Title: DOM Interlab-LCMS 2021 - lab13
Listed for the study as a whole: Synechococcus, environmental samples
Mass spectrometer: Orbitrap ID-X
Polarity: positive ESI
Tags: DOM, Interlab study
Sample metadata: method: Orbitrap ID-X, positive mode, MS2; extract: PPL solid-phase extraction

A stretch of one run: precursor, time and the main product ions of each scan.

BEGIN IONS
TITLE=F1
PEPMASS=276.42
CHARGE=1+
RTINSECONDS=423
127.20 96
137.20 43
181.27 36
199.29 42
209.29 91
227.32 33
241.35 32
259.37 35
276.43 34
276.47 100
END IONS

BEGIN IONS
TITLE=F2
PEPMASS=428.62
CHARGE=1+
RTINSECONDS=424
287.41 31
315.44 41
333.46 48
347.49 38
361.49 50
365.52 39
375.52 40
379.51 59
393.54 100
411.57 90
END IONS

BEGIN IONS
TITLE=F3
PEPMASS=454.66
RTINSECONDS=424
359.50 45
373.53 36
387.53 36
401.56 55
405.56 39
419.55 47
419.59 100
437.58 42
437.61 73
454.66 57
END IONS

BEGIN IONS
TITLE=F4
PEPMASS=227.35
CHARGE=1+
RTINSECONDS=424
107.16 15
121.22 12
145.24 20
155.24 33
163.27 14
173.27 50
181.30 11
191.30 100
209.32 19
227.35 18
END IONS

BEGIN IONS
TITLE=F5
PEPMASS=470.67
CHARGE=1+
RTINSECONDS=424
357.49 48
375.52 44
389.55 45
403.54 53
417.57 47
421.57 38
435.60 100
435.63 45
453.62 73
470.67 38
END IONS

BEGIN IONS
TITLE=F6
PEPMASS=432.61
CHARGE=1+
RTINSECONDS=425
305.40 38
319.43 43
337.46 60
351.49 34
365.49 72
379.51 49
383.51 59
397.54 100
432.67 63
432.70 43
END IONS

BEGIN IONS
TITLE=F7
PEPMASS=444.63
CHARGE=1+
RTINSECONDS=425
333.46 42
351.45 29
351.49 39
361.49 39
365.52 33
379.51 65
393.54 55
397.54 41
411.54 30
411.57 100
END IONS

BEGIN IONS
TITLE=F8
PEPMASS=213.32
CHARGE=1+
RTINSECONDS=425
55.07 28
79.13 19
93.16 23
107.19 47
121.22 22
125.22 75
135.21 23
153.24 100
181.27 25
199.29 14
END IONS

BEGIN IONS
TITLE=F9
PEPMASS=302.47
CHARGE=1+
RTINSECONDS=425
74.13 15
135.21 94
184.35 19
185.36 30
207.31 10
267.39 13
285.42 12
302.47 64
302.51 100
302.55 11
END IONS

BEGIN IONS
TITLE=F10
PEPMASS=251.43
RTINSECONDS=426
55.11 16
57.13 29
59.11 26
89.15 100
111.15 19
133.22 29
205.33 16
219.32 31
233.35 19
251.38 24
END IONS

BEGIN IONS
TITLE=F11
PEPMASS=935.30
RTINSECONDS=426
173.32 8
173.54 100
173.55 19
190.42 8
225.39 8
233.82 9
241.24 8
252.46 8
262.16 9
343.89 8
END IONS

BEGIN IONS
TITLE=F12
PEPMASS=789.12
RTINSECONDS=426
173.54 100
177.11 9
196.66 9
222.60 9
293.85 9
344.49 11
362.55 15
754.08 12
773.41 12
789.12 22
END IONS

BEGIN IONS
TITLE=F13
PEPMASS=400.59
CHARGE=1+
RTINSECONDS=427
305.40 26
305.44 26
337.46 27
347.49 29
351.46 27
365.49 35
365.52 60
383.51 36
383.55 38
400.65 100
END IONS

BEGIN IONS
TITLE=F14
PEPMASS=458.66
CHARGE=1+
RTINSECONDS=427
365.49 57
375.52 41
379.51 41
383.51 40
393.51 57
407.54 39
407.57 62
411.54 52
425.57 100
425.60 74
END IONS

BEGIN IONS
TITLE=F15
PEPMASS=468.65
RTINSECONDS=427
373.50 42
415.55 39
415.59 55
419.55 51
433.58 100
433.62 99
451.61 90
451.64 63
468.65 63
468.69 46
END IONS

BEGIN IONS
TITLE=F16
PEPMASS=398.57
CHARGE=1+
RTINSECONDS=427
303.42 39
317.45 39
321.45 34
331.45 37
335.48 43
345.48 36
349.47 39
363.50 100
381.53 88
398.58 37
END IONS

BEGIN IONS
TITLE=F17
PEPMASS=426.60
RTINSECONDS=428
331.45 61
349.47 52
363.50 59
377.50 61
391.53 97
391.56 93
409.55 100
409.59 52
426.60 62
426.69 66
END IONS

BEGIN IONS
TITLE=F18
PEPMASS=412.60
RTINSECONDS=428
345.48 39
349.51 42
359.51 52
363.50 39
377.50 50
377.53 100
395.53 67
395.56 86
412.57 42
412.66 57
END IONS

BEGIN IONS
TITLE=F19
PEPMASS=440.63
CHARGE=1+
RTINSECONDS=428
329.46 33
361.52 33
375.52 38
379.51 33
389.55 55
393.54 36
407.54 58
407.57 100
425.57 44
425.60 66
END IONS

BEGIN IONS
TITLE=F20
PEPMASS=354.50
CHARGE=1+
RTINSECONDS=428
88.13 93
203.31 67
248.34 95
280.40 93
319.47 100
322.45 53
337.46 70
337.50 83
354.51 68
354.54 80
END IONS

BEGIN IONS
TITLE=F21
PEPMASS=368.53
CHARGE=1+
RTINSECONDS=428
245.36 38
273.38 46
287.41 39
291.41 55
305.44 69
319.43 37
333.46 79
333.50 43
351.49 100
368.54 69
END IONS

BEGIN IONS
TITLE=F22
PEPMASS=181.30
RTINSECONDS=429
93.16 43
95.18 21
107.19 20
109.17 22
119.20 14
121.22 92
123.20 100
135.25 17
163.27 50
181.30 47
END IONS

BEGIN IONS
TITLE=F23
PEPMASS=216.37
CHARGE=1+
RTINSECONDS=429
69.14 18
107.19 16
121.22 34
123.20 40
135.25 37
152.29 15
153.28 16
163.27 35
181.30 100
198.35 55
END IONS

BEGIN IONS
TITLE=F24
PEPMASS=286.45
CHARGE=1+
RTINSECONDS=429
104.17 100
109.21 15
137.23 52
139.21 18
165.25 99
254.39 19
256.21 19
268.42 13
286.45 31
286.50 12
END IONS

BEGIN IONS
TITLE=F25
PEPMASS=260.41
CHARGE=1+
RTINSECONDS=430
147.24 28
159.24 11
175.26 100
175.29 14
185.28 11
203.28 18
203.31 19
217.34 12
231.31 14
245.36 10
END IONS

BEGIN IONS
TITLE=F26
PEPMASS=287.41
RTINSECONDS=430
104.17 37
128.21 72
166.26 39
173.55 35
177.27 39
191.30 100
219.32 86
237.35 35
251.38 50
256.21 51
END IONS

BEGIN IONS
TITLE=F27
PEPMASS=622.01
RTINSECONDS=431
87.13 22
89.15 100
117.17 41
133.22 70
173.54 17
177.29 38
199.32 17
221.36 14
621.88 17
621.96 15
END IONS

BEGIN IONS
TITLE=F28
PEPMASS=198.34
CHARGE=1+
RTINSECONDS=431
57.13 28
67.12 28
69.14 100
93.16 46
107.19 34
135.25 62
152.29 66
153.28 32
180.32 49
198.35 78
END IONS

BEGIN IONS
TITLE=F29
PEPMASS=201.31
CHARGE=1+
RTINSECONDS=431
67.12 4
79.13 10
81.15 16
95.18 32
105.17 23
123.20 100
133.20 6
141.23 3
151.23 79
183.28 7
END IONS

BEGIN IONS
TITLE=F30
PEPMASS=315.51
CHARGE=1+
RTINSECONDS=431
69.14 9
81.15 11
95.18 13
97.20 8
105.17 7
109.21 11
119.20 9
143.16 14
189.35 13
315.51 100
END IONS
